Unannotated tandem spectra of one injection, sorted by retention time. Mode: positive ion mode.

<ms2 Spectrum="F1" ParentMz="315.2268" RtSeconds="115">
<masses>68.071 144.007 159.108 160.827 178.892 230.989 291.884 296.310 313.211 315.224</masses>
<heights>9 11 10 9 9 9 10 9 17 100</heights>
</ms2>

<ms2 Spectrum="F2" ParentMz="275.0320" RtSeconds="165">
<masses>123.010 140.969 148.058 177.048 230.013 230.967 247.032 255.108 273.170 275.030</masses>
<heights>14 8 6 6 7 6 6 7 8 100</heights>
</ms2>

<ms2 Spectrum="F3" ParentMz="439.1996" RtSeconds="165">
<masses>232.958 235.074 265.086 289.010 291.063 321.000 333.986 334.990 335.980 439.196</masses>
<heights>13 21 18 34 17 40 63 21 28 100</heights>
</ms2>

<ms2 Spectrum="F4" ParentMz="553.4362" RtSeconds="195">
<masses>266.150 267.201 278.097 308.159 309.205 309.993 310.271 311.193 311.271 352.902</masses>
<heights>13 6 6 8 6 6 100 7 22 8</heights>
</ms2>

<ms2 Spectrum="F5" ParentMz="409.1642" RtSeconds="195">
<masses>151.913 181.052 199.060 208.167 263.089 279.107 361.182 371.992 406.320 409.162</masses>
<heights>8 11 7 6 7 7 7 7 7 100</heights>
</ms2>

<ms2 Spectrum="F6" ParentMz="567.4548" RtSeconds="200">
<masses>266.761 280.161 281.169 296.317 306.145 308.230 310.271 311.273 364.243 524.253</masses>
<heights>8 10 6 7 6 7 100 30 7 7</heights>
</ms2>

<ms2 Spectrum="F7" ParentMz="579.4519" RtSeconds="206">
<masses>135.005 232.133 244.281 291.151 292.166 304.288 310.272 311.273 403.202 470.371</masses>
<heights>8 9 10 9 24 9 100 29 8 9</heights>
</ms2>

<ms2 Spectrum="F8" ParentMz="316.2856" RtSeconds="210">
<masses>79.018 159.068 160.088 162.053 175.061 183.062 188.068 270.279 314.209 316.283</masses>
<heights>5 7 5 8 10 5 7 8 53 100</heights>
</ms2>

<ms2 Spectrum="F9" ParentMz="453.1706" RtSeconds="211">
<masses>168.106 185.133 195.116 195.138 241.004 276.186 364.349 411.022 433.275 453.166</masses>
<heights>9 9 10 11 8 9 10 9 9 100</heights>
</ms2>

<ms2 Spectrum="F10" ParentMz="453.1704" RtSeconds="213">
<masses>228.068 248.136 249.187 300.062 311.262 314.278 318.997 362.157 373.402 453.165</masses>
<heights>8 6 9 7 14 6 7 8 9 100</heights>
</ms2>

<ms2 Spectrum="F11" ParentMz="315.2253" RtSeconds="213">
<masses>159.065 175.062 196.098 198.092 218.028 237.082 273.182 279.231 296.339 315.221</masses>
<heights>17 27 10 17 10 12 15 11 13 100</heights>
</ms2>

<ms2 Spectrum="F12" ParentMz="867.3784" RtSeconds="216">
<masses>312.267 395.160 437.183 443.917 452.265 453.165 454.171 455.166 628.415 796.680</masses>
<heights>7 6 6 6 6 100 42 21 5 6</heights>
</ms2>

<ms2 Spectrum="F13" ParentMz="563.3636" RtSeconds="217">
<masses>203.094 272.202 273.205 289.193 292.167 293.166 293.210 294.182 295.182 416.652</masses>
<heights>8 16 12 9 69 9 17 100 15 8</heights>
</ms2>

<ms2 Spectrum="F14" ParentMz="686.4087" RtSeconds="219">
<masses>270.185 271.188 272.200 273.202 274.183 437.191</masses>
<heights>70 15 100 17 5 10</heights>
</ms2>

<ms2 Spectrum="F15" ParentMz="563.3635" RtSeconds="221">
<masses>158.048 272.200 273.205 288.195 289.196 292.166 293.167 293.203 294.182 295.183</masses>
<heights>10 11 24 12 9 70 17 30 100 15</heights>
</ms2>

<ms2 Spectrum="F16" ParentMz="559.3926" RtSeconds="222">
<masses>270.186 271.186 272.199 273.203 286.182 288.195 289.196 292.166 294.179 437.191</masses>
<heights>58 28 100 28 13 98 33 56 25 17</heights>
</ms2>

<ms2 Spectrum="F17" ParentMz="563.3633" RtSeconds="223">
<masses>272.199 273.202 288.196 289.193 292.167 293.169 293.206 294.181 295.185 563.365</masses>
<heights>11 23 13 12 51 10 20 100 24 10</heights>
</ms2>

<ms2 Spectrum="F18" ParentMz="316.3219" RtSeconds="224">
<masses>106.084 175.062 185.122 188.067 218.851 273.212 280.175 314.211 314.265 316.320</masses>
<heights>3 3 1 2 1 2 1 8 1 100</heights>
</ms2>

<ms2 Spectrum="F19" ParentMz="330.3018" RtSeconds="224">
<masses>182.058 191.178 201.967 256.168 257.171 270.184 270.284 272.201 328.187 330.298</masses>
<heights>9 10 8 9 10 15 23 14 16 100</heights>
</ms2>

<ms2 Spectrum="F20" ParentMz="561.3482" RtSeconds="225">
<masses>143.189 270.182 271.184 272.200 273.202 288.193 289.197 292.166 293.207 294.183</masses>
<heights>9 15 15 100 18 83 15 49 11 48</heights>
</ms2>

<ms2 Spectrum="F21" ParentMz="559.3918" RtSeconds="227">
<masses>270.184 271.191 272.199 273.203 284.203 288.194 289.196 292.167 294.183 437.188</masses>
<heights>17 13 100 32 11 56 23 32 18 10</heights>
</ms2>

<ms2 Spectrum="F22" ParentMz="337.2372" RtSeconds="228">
<masses>104.901 197.055 238.961 279.040 289.158 294.183 295.183 296.194 319.154 337.233</masses>
<heights>9 9 9 9 9 42 15 9 9 100</heights>
</ms2>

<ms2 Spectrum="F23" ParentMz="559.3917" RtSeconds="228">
<masses>252.936 270.182 272.201 273.202 284.198 285.206 288.195 289.198 292.165 294.179</masses>
<heights>10 39 100 24 9 18 73 10 24 20</heights>
</ms2>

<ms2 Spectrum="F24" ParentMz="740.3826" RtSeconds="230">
<masses>225.237 287.833 294.204 428.781 437.192 438.195 439.198 440.207 479.913 533.138</masses>
<heights>8 7 7 8 100 41 12 8 8 8</heights>
</ms2>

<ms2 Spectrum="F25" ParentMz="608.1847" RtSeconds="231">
<masses>294.178 300.100 335.265 337.232 338.301 339.307 349.021 421.168 505.115 608.185</masses>
<heights>27 6 9 13 100 35 9 15 8 29</heights>
</ms2>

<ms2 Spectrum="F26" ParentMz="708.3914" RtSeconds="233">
<masses>120.086 288.188 303.122 333.008 377.759 437.193 437.255 438.195 439.899 565.815</masses>
<heights>6 6 9 8 8 100 11 27 7 7</heights>
</ms2>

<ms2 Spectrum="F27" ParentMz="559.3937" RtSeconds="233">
<masses>270.185 272.200 273.204 274.215 286.178 288.196 289.195 423.053 437.188 481.339</masses>
<heights>13 100 18 11 7 59 23 8 12 7</heights>
</ms2>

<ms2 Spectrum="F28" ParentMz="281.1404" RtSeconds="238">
<masses>159.065 162.923 168.081 172.073 177.048 184.074 185.082 198.090 199.098 203.884</masses>
<heights>36 52 65 83 42 84 100 89 93 36</heights>
</ms2>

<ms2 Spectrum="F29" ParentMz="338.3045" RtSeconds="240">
<masses>139.027 164.032 192.962 228.107 246.787 248.293 258.935 298.227 302.894 338.301</masses>
<heights>4 4 5 4 5 4 4 4 4 100</heights>
</ms2>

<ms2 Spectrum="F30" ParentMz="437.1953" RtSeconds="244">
<masses>138.020 298.204 310.919 320.998 333.989 395.996 400.319 434.266 435.249 437.194</masses>
<heights>5 4 5 8 7 6 5 5 5 100</heights>
</ms2>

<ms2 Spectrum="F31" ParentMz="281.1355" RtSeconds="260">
<masses>112.072 127.996 139.114 159.064 184.073 186.094 192.946 198.089 233.268 279.186</masses>
<heights>42 55 50 95 100 54 49 57 53 46</heights>
</ms2>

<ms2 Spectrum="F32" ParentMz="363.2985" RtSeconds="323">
<masses>226.955 272.145 296.746 299.236 307.955 318.195 322.214 354.183 361.295 363.299</masses>
<heights>9 11 12 9 11 9 25 9 10 100</heights>
</ms2>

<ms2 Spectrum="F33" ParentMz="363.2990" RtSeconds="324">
<masses>90.973 131.122 154.945 231.821 233.862 322.207 326.098 361.231 361.276 363.297</masses>
<heights>6 8 6 6 7 9 7 9 12 100</heights>
</ms2>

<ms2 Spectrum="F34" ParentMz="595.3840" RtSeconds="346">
<masses>135.001 234.949 308.250 313.263 320.139 321.059 342.861 451.851 486.864 595.380</masses>
<heights>7 8 12 8 9 9 9 8 9 100</heights>
</ms2>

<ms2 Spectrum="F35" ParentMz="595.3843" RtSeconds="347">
<masses>95.044 296.132 323.190 350.168 393.114 451.069 504.078 526.301 547.982 595.380</masses>
<heights>9 9 9 10 8 11 8 9 10 100</heights>
</ms2>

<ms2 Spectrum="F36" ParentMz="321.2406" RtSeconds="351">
<masses>100.959 159.063 160.077 165.169 172.077 184.073 198.089 247.266 297.020 319.229</masses>
<heights>35 34 50 34 37 45 100 41 34 41</heights>
</ms2>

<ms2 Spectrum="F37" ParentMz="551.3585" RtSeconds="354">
<masses>135.003 245.243 279.170 425.208 446.134 451.171 469.057 527.146 549.296 551.355</masses>
<heights>4 5 4 7 4 4 4 4 10 100</heights>
</ms2>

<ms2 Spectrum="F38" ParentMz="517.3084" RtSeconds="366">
<masses>300.088 313.096 383.172 385.192 481.285 482.291 499.295 500.297 515.289 517.303</masses>
<heights>27 19 16 16 21 16 99 47 17 100</heights>
</ms2>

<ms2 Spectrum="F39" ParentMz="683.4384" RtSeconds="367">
<masses>191.091 222.098 230.158 286.064 289.202 307.151 510.896 598.330 617.229 683.435</masses>
<heights>6 7 6 8 6 7 6 8 6 100</heights>
</ms2>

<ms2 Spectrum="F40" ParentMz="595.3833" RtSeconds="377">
<masses>177.112 191.016 198.107 206.844 218.005 331.169 509.265 532.712 552.759 595.380</masses>
<heights>6 6 11 6 7 7 9 6 6 100</heights>
</ms2>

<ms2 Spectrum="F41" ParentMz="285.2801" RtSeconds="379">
<masses>57.981 125.136 146.062 175.063 176.070 186.055 187.058 188.070 202.083 242.153</masses>
<heights>18 19 19 87 28 100 35 49 28 19</heights>
</ms2>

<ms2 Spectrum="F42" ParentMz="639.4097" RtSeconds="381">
<masses>135.003 177.109 181.108 287.139 315.186 403.902 491.816 553.297 631.283 639.406</masses>
<heights>7 6 7 9 7 6 7 7 7 100</heights>
</ms2>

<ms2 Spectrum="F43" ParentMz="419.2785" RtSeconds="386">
<masses>182.074 183.109 218.916 252.781 260.321 293.130 323.903 333.996 372.907 419.276</masses>
<heights>3 3 3 3 3 4 3 4 3 100</heights>
</ms2>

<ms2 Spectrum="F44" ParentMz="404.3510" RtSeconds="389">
<masses>135.003 144.079 158.059 208.033 258.107 270.279 271.284 275.086 335.893 401.390</masses>
<heights>9 9 8 8 8 100 9 8 8 8</heights>
</ms2>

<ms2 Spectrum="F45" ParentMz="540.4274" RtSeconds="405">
<masses>300.087 313.096 314.102 383.176 409.186 411.204 437.223 507.297 525.310 540.424</masses>
<heights>27 58 19 45 19 37 39 20 100 27</heights>
</ms2>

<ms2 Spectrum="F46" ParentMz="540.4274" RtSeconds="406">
<masses>313.095 383.172 395.177 411.204 423.205 437.222 451.237 523.295 525.310 526.309</masses>
<heights>98 42 22 47 27 49 39 22 100 33</heights>
</ms2>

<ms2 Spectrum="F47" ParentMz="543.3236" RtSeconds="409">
<masses>312.084 313.096 411.206 437.221 451.238 507.302 525.309 526.312 527.316 543.321</masses>
<heights>7 20 17 18 9 8 52 17 9 100</heights>
</ms2>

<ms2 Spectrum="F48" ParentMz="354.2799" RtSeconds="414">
<masses>102.047 159.067 160.094 172.073 173.076 186.090 311.213 348.666 352.258 354.278</masses>
<heights>4 9 3 11 4 7 3 3 4 100</heights>
</ms2>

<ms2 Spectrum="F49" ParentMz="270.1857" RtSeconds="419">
<masses>149.053 150.046 157.086 158.061 159.068 169.050 184.074 230.111 242.140 270.183</masses>
<heights>79 53 53 55 51 69 70 54 77 100</heights>
</ms2>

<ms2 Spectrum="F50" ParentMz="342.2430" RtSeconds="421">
<masses>175.062 186.047 205.116 252.130 300.193 301.136 328.204 340.185 340.228 342.241</masses>
<heights>9 6 6 6 6 8 6 6 17 100</heights>
</ms2>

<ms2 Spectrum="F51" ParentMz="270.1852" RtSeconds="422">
<masses>114.894 157.049 176.051 182.055 184.070 185.077 242.137 251.132 254.953 270.186</masses>
<heights>49 100 50 70 60 66 55 56 56 72</heights>
</ms2>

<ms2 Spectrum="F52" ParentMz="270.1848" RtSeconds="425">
<masses>65.960 101.884 146.947 169.053 169.081 172.056 182.061 223.106 244.128 270.183</masses>
<heights>35 33 34 41 46 34 40 35 40 100</heights>
</ms2>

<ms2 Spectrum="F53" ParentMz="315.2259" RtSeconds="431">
<masses>132.044 146.138 146.824 175.063 188.124 272.294 312.206 313.204 313.352 315.224</masses>
<heights>9 8 8 10 8 13 11 10 9 100</heights>
</ms2>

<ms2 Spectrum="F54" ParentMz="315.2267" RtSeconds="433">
<masses>153.068 175.061 188.069 234.890 264.133 272.296 302.113 313.204 313.354 315.224</masses>
<heights>4 12 6 5 4 7 5 9 4 100</heights>
</ms2>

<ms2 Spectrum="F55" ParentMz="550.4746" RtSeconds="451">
<masses>219.173 221.181 257.274 270.278 271.284 288.288 307.225 529.334 530.333 548.465</masses>
<heights>22 8 7 42 9 9 8 9 7 100</heights>
</ms2>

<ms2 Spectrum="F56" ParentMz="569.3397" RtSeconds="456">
<masses>312.092 313.098 329.093 477.250 533.314 535.331 551.319 553.339 567.312 569.336</masses>
<heights>25 18 19 16 20 27 49 20 19 100</heights>
</ms2>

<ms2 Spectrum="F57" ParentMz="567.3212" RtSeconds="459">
<masses>312.091 313.096 337.094 351.109 366.144 449.225 535.332 551.325 552.325 553.343</masses>
<heights>91 63 59 56 45 64 92 100 61 88</heights>
</ms2>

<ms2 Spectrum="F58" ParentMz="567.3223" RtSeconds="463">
<masses>312.089 313.098 322.069 411.207 465.251 535.328 551.325 552.329 553.340 567.319</masses>
<heights>73 81 59 67 65 55 100 95 95 83</heights>
</ms2>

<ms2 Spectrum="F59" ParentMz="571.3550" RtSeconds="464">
<masses>300.089 313.095 314.099 411.206 551.326 552.333 553.343 554.346 569.337 571.353</masses>
<heights>11 10 9 12 20 10 46 12 33 100</heights>
</ms2>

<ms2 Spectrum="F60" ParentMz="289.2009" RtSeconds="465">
<masses>75.893 161.063 175.061 177.890 188.071 273.216 286.182 286.327 287.184 289.200</masses>
<heights>18 20 41 18 20 33 43 18 60 100</heights>
</ms2>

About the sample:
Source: Pseudomonas
Acquired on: maXis
Preparation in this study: Bacterial cultures extracted with ethyl acetate or methanol; LC-MS on a maXis qTOF.
Extract: ethyl acetate
Study: Pseudomonas Isolates HumanLung CF
Repository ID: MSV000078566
